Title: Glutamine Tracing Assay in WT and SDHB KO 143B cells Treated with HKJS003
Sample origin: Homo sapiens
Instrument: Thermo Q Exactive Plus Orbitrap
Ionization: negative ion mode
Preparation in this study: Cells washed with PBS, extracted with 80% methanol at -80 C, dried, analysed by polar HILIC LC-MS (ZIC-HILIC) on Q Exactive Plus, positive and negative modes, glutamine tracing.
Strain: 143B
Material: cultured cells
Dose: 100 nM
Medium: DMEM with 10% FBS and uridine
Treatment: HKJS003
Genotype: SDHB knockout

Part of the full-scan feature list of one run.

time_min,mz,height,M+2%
0.08,132.056,7.8e5,-
0.18,132.056,6.8e5,-
0.30,106.040,4.5e6,-
0.33,93.033,5.1e5,-
0.40,107.035,1.6e6,-
0.40,83.024,1.5e6,-
0.40,132.056,8.4e5,-
0.40,93.033,5.0e5,-
0.55,94.979,2.0e6,-
0.55,166.053,8.4e5,-
0.57,132.056,7.6e5,-
0.65,80.964,6.4e5,-
0.67,106.040,5.1e6,-
0.67,83.024,1.5e6,-
0.69,93.033,5.0e5,-
0.74,107.035,1.4e6,-
0.74,116.927,1.2e6,-
0.74,132.056,7.8e5,-
0.79,83.024,6.3e5,-
0.86,85.998,1.9e6,-
0.89,105.988,1.1e6,-
0.91,107.035,9.7e5,-
0.96,80.964,6.2e5,-
1.06,107.035,1.3e6,-
1.08,83.024,1.0e6,-
1.25,107.035,1.3e6,-
1.25,83.024,9.7e5,-
1.25,132.056,7.1e5,-
1.40,166.053,8.0e5,-
1.45,83.024,1.3e6,-
1.47,94.979,1.9e6,-
1.47,80.964,6.5e5,-
1.47,146.965,5.5e5,-
1.52,93.033,4.8e5,-
1.62,107.035,1.6e6,-
1.65,106.040,4.4e6,-
1.65,132.056,7.5e5,-
1.65,91.029,5.0e5,-
1.69,107.035,1.4e6,-
1.69,80.964,6.1e5,-
